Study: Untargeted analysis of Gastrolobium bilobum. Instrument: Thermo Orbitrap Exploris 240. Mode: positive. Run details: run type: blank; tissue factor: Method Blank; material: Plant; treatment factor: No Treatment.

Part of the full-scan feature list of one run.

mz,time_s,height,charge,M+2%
82.0525,123,6.5e5,-,-
55.0372,123,6.1e5,-,-
79.0290,123,4.1e5,-,-
227.0274,123,5.7e4,-,-
185.1647,123,4.0e4,-,-
88.1120,123,6.6e5,-,-
217.1910,123,5.7e4,-,-
206.0668,123,4.2e4,-,-
306.2037,123,8.8e4,-,-
75.0998,123,1.2e6,-,-
227.0307,123,6.2e4,-,-
203.0691,123,5.4e4,-,-
185.1285,123,4.2e4,-,-
55.0417,123,9.0e5,-,-
69.0447,123,7.9e5,-,-
124.0868,123,6.6e5,-,-
60.0638,123,6.0e5,-,-
82.0481,123,3.6e5,-,-
68.0495,123,1.1e5,-,-
332.3311,123,4.3e4,-,-
56.0495,123,1.6e6,-,-
118.0863,123,1.1e6,-,-
70.0653,123,9.6e5,-,-
94.1119,123,4.3e4,-,-
244.2020,124,4.9e4,-,-
348.2143,124,4.1e4,-,-
248.1506,124,6.8e4,-,-
113.1073,124,3.9e5,-,-
224.1504,124,4.7e4,-,-
334.2952,124,4.2e4,-,-
234.0972,124,4.3e4,-,-
145.9855,124,4.2e4,-,-
73.0760,124,3.8e4,-,-
345.8974,124,2.8e5,-,-
413.8849,124,1.6e5,-,-
215.2562,124,4.1e4,-,-
88.0757,125,1.1e6,-,-
60.0636,125,5.2e5,-,-
277.9101,125,2.1e5,-,-
330.2036,125,6.1e4,-,-
365.1053,125,5.3e4,-,-
433.0921,125,5.2e4,-,-
317.9025,125,4.8e4,-,-
80.0369,125,1.4e6,-,-
55.0417,125,8.9e5,-,-
66.0338,125,4.6e5,-,-
346.8986,125,5.4e4,-,-
64.0158,125,2.2e6,-,-
67.0165,125,9.8e4,-,-
58.0651,125,5.3e4,-,-
244.1906,125,4.0e4,-,-
55.0416,126,1.1e6,-,-
60.0444,126,7.8e5,-,-
53.0260,126,1.5e5,-,-
228.2070,126,5.9e4,-,-
116.1163,126,4.5e4,-,-
186.9809,126,3.9e4,-,-
88.0756,126,1.0e6,-,-
70.0651,126,9.2e5,-,-
90.9766,126,1.9e5,-,-
349.8920,126,5.2e4,-,-
379.9164,126,4.0e4,-,-
157.1527,126,3.8e4,-,-
115.6149,126,6.5e5,-,-
230.2226,126,5.3e5,1,-
227.0278,126,5.3e4,-,-
56.0495,126,1.7e6,-,-
95.0603,126,1.0e6,-,-
55.0417,126,9.8e5,-,-
82.0525,126,6.2e5,-,-
66.0338,126,4.3e5,-,-
116.1164,126,1.1e5,-,-
276.2281,126,1.6e5,-,-
204.0839,126,4.1e4,-,-
60.0445,127,6.6e5,-,-
202.1914,127,5.3e4,-,-
162.9069,127,4.5e4,-,-
116.1166,127,6.2e4,-,-
88.1120,127,5.7e5,-,-
97.0759,127,8.7e4,-,-
55.0417,127,8.3e5,-,-
115.1229,127,2.5e5,-,-
328.3183,127,5.4e4,-,-
258.1099,127,5.3e4,-,-
172.1119,127,3.9e4,-,-
70.0651,127,8.6e5,-,-
88.1120,127,5.6e5,-,-
113.1072,127,3.1e5,-,-
55.0417,127,7.7e5,-,-
69.0447,127,7.1e5,-,-
103.1229,127,6.9e4,-,-
285.9887,127,3.9e4,-,-
115.1229,128,2.7e5,-,-
60.0637,128,6.0e5,-,-
82.0525,128,5.5e5,-,-
90.9766,128,1.5e5,-,-
83.0603,128,1.5e6,-,-
70.0651,128,7.8e5,-,-
144.9821,128,6.4e5,-,-
250.1777,128,3.9e4,-,-
284.2067,128,4.1e4,-,-
338.3417,128,3.9e4,-,-
64.0158,128,2.2e6,-,-
88.1120,128,6.3e5,-,-
67.0417,129,2.1e6,-,-
56.0495,129,1.6e6,-,-
95.0603,129,1.1e6,-,-
66.0338,129,4.8e5,-,-
120.1018,129,3.0e5,-,-
231.1241,129,4.4e4,-,-
90.9766,129,1.8e5,-,-
311.2195,129,4.4e4,-,-
88.0756,129,1.0e6,-,-
253.6102,129,5.0e4,-,-
190.9793,129,3.9e4,-,-
67.0417,129,2.1e6,-,-
55.0417,129,9.3e5,-,-
144.9821,129,6.6e5,-,-
82.0525,129,5.7e5,-,-
94.0525,129,1.9e5,-,-
202.1914,129,6.0e4,-,-
80.0369,130,1.4e6,-,-
60.0444,130,9.6e5,-,-
90.9766,130,1.6e5,-,-
115.1229,130,2.6e5,-,-
227.0315,130,5.2e4,-,-
88.0757,130,1.0e6,-,-
69.0447,130,6.7e5,-,-
103.1229,130,6.7e4,-,-
184.1080,130,7.2e4,-,-
64.0158,130,2.2e6,-,-
88.0756,130,1.0e6,-,-
172.1889,130,3.9e4,-,-
202.1802,131,3.9e4,-,-
80.0369,131,1.4e6,-,-
55.0417,131,9.0e5,-,-
66.0338,131,4.5e5,-,-
108.0681,131,2.6e5,-,-
356.9093,131,4.1e4,-,-
60.0444,131,8.8e5,-,-
60.0637,131,5.8e5,-,-
220.9345,131,6.7e4,-,-
175.9542,131,5.7e4,-,-
58.0651,131,4.0e4,-,-
264.9283,131,3.9e4,-,-
100.1121,131,1.1e6,-,-
55.0417,131,8.4e5,-,-
288.9219,131,6.4e4,-,-
188.1757,131,2.5e5,1,-
272.2333,131,4.1e4,-,-
67.0417,132,2.0e6,-,-
56.0495,132,1.6e6,-,-
55.0416,132,8.9e5,-,-
66.0338,132,4.3e5,-,-
64.0158,132,2.1e6,-,-
88.0756,132,1.0e6,-,-
124.0868,132,5.5e5,-,-
95.0603,132,1.0e6,-,-
118.0863,132,1.2e6,-,-
107.9667,132,6.6e4,-,-
80.0369,132,1.3e6,-,-
55.0417,132,8.6e5,-,-
97.0396,132,1.8e5,-,-
138.0661,132,1.1e5,-,-
56.0495,133,1.6e6,-,-
70.0651,133,6.1e5,-,-
79.0291,133,3.5e5,-,-
193.9736,133,5.0e4,-,-
88.0756,133,9.8e5,-,-
69.0447,133,7.0e5,-,-
115.1229,133,2.4e5,-,-
94.0800,133,3.8e4,-,-
67.0417,133,1.9e6,-,-
60.0444,133,9.8e5,-,-
66.0338,133,4.1e5,-,-
174.1600,133,6.0e4,-,-
58.0651,133,4.4e4,-,-
95.0603,133,1.0e6,-,-
70.0651,133,6.4e5,-,-
80.0369,133,1.2e6,-,-
202.0728,133,3.8e4,-,-
95.0604,133,8.1e5,-,-
64.0158,134,2.1e6,-,-
88.0756,134,9.4e5,-,-
254.1401,134,4.5e4,-,-
124.0868,134,5.3e5,-,-
66.0338,134,4.6e5,-,-
81.0477,134,5.4e4,-,-
81.0311,134,6.3e4,-,-
88.1120,135,5.6e5,-,-
82.0524,135,3.9e5,1,-
120.1018,135,2.9e5,-,-
56.0495,135,1.6e6,-,-
60.0556,135,3.3e5,-,-
67.0417,135,1.9e6,-,-
82.0525,135,5.3e5,-,-
68.0495,135,1.0e5,-,-
81.0404,135,7.6e4,-,-
442.8696,135,6.3e4,-,-
88.0756,135,9.9e5,-,-
55.0417,135,8.7e5,-,-
56.0495,136,1.6e6,-,-
60.0444,136,9.6e5,-,-
75.0997,136,7.6e5,-,-
113.1072,136,2.3e5,-,-
90.9766,136,1.2e5,-,-
53.0260,136,1.2e5,-,-
118.0863,136,1.2e6,-,-
306.8946,136,1.7e5,-,-
89.1073,136,1.8e5,-,-
374.8820,136,9.8e4,-,-
228.2322,136,4.1e4,-,-
332.3311,136,4.0e4,-,-
66.0338,136,3.7e5,-,-
60.0444,137,9.4e5,-,-
170.0963,137,4.1e4,-,-
70.0651,137,4.8e5,-,-
308.8900,137,7.3e4,-,-
55.0417,137,8.5e5,-,-
82.0525,137,5.3e5,-,-
66.0338,137,4.1e5,-,-
82.0480,137,2.9e5,-,-
115.1229,137,2.1e5,-,-
81.0478,137,5.0e4,-,-
118.0863,137,1.2e6,-,-
83.0604,137,1.1e6,-,-
56.0495,138,1.5e6,-,-
147.9930,138,4.9e4,-,-
60.0444,138,1.0e6,-,-
95.0604,138,8.0e5,-,-
75.0998,138,6.7e5,-,-
66.0338,138,4.1e5,-,-
238.9073,138,1.7e5,-,-
97.0759,138,8.3e4,-,-
372.8814,138,8.1e4,-,-
179.0352,138,2.4e5,-,-
90.0913,138,1.8e5,-,-
88.0756,138,1.0e6,-,-
66.0338,138,4.0e5,-,-
56.0495,138,1.5e6,-,-
95.0603,138,9.7e5,-,-
108.0681,138,2.5e5,-,-
53.0260,138,1.1e5,-,-
181.0334,138,1.0e5,-,-
68.0495,138,9.1e4,-,-
209.9460,139,1.4e5,-,-
162.0087,139,8.5e4,-,-
103.9556,139,4.9e4,-,-
88.1120,139,5.2e5,-,-
55.0416,139,6.0e5,-,-
304.8942,139,1.4e5,-,-
60.0444,139,9.8e5,-,-
88.0756,140,1.1e6,-,-
88.1120,140,5.9e5,-,-
144.9821,140,1.6e6,-,-
60.0444,140,1.0e6,-,-
82.0525,140,4.2e5,-,-
120.1018,140,2.7e5,-,-
75.0553,140,9.7e4,-,-
452.8249,140,4.1e4,-,-
80.0369,140,1.0e6,-,-
69.0447,140,6.3e5,-,-
64.0158,141,1.7e6,-,-
60.0444,141,9.6e5,-,-
55.0417,141,8.8e5,-,-
94.0525,141,1.5e5,-,-
56.0495,141,1.6e6,-,-
80.0369,141,1.2e6,-,-
88.0756,141,1.0e6,-,-
357.8767,141,6.5e4,-,-
90.0913,141,1.8e5,-,-
240.9027,141,7.9e4,-,-
90.9767,141,4.3e4,-,-
124.0868,141,5.1e5,-,-
108.0681,141,1.9e5,-,-
144.9821,141,1.6e6,-,-
146.9803,141,8.6e5,-,-
113.1072,141,2.3e5,-,-
68.0495,141,9.0e4,-,-
454.8240,141,4.6e4,-,-
56.0495,141,1.5e6,-,-
82.0525,141,4.8e5,-,-
66.0338,141,4.4e5,-,-
79.0290,141,3.2e5,-,-
211.9464,141,1.0e5,-,-
384.8375,141,6.0e4,-,-
55.0415,142,7.2e5,-,-
88.0756,142,1.0e6,-,-
227.0283,142,4.3e4,-,-
213.9418,142,4.8e4,-,-
306.9157,142,3.8e4,-,-
139.9878,142,1.9e5,-,-
310.9116,142,1.4e5,-,-
291.8898,142,6.0e4,-,-
230.0052,142,6.0e4,-,-
336.9079,142,5.5e4,-,-
337.8725,142,4.3e4,-,-
312.9078,142,4.0e4,-,-
226.0121,142,8.8e5,1,43
188.9785,142,3.1e5,-,-
143.9588,142,2.5e5,-,-
332.9164,142,2.5e5,-,-
140.9956,142,2.1e5,-,-
334.9116,142,1.9e5,-,-
145.9543,142,1.1e5,-,-
162.9810,142,1.0e5,-,-
141.9833,142,8.2e4,-,-
202.0122,142,6.6e4,-,-
293.8851,142,5.2e4,-,-
182.0222,142,4.3e4,-,-
411.8234,142,4.2e4,-,-
202.9961,142,4.1e4,-,-
458.8420,142,4.0e4,-,-
67.0417,142,1.9e6,-,-
55.0417,142,7.7e5,-,-
160.9855,142,2.5e5,-,-
308.9163,142,1.5e5,-,-
190.9782,142,9.9e4,-,-
142.9911,142,9.6e4,-,-
161.9695,142,9.4e4,-,-
243.0273,142,4.7e4,-,-
124.0873,142,4.6e5,-,-
335.8766,142,5.0e4,-,-
361.8723,143,8.8e4,-,-
90.0913,143,2.1e5,-,-
108.0681,143,1.8e5,-,-
187.9806,143,5.2e4,-,-
359.8770,143,9.8e4,-,-
386.8376,143,9.0e4,-,-
185.9832,143,1.6e5,-,-
69.0447,143,6.0e5,-,-
330.9157,143,9.0e4,-,-
133.0793,143,7.3e4,-,-
388.8332,143,5.8e4,-,-
95.0604,144,6.3e5,-,-
58.0652,144,4.4e4,-,-
60.0444,144,1.1e6,-,-
308.8897,144,5.6e4,-,-
56.0495,144,1.4e6,-,-
83.0603,144,1.2e6,-,-
69.0447,144,6.8e5,-,-
75.0998,144,6.7e5,-,-
124.0868,144,5.2e5,-,-
88.1120,144,4.8e5,-,-
210.1124,144,4.1e4,-,-
88.0756,144,1.1e6,-,-
357.8766,144,7.6e4,-,-
452.8247,144,4.2e4,-,-
95.0604,144,6.4e5,-,-
384.8375,144,7.4e4,-,-
374.8819,144,4.4e4,-,-
55.0417,145,8.3e5,-,-
82.0480,145,2.5e5,-,-
115.1229,145,2.2e5,-,-
120.1018,145,2.9e5,-,-
226.9515,145,8.1e4,-,-
90.9766,145,5.5e4,-,-
64.0158,145,1.6e6,-,-
105.9537,145,8.5e4,-,-
75.0553,145,8.6e4,-,-
95.0603,145,7.1e5,-,-
79.0290,145,2.8e5,-,-
220.9344,145,5.3e4,-,-
201.1875,145,3.9e4,-,-
147.9930,145,5.9e4,-,-
64.0158,146,1.7e6,-,-
200.6859,146,1.5e5,-,-
304.8940,146,1.4e5,-,-
158.9641,146,6.0e4,-,-
372.8816,146,5.3e4,-,-
227.0308,146,4.8e4,-,-
56.0495,146,1.4e6,-,-
88.0756,146,1.0e6,-,-
118.1226,146,1.9e5,-,-
60.0637,146,5.1e5,-,-
179.0352,146,2.1e5,-,-
90.9766,146,6.2e4,-,-
149.9911,146,3.9e4,-,-
60.0444,146,1.0e6,-,-
181.0334,146,9.3e4,-,-
165.0195,146,3.9e4,-,-
69.0447,146,7.1e5,-,-
88.1120,146,4.9e5,-,-
105.9535,146,7.3e4,-,-
88.0756,147,1.1e6,-,-
56.0495,147,1.4e6,-,-
164.0068,147,6.4e4,-,-
66.0338,147,3.6e5,-,-
60.0573,147,1.9e5,-,-
121.9661,147,1.5e5,-,-
173.0783,147,6.2e4,-,-
90.9767,147,3.9e4,-,-
273.2536,147,3.9e4,-,-
95.0603,147,6.9e5,-,-
147.9837,147,1.2e5,-,-
290.0747,147,8.5e4,-,-
60.0444,147,1.1e6,-,-
70.0651,147,4.1e5,-,-
162.0087,147,1.1e5,-,-
450.8245,147,5.7e4,-,-
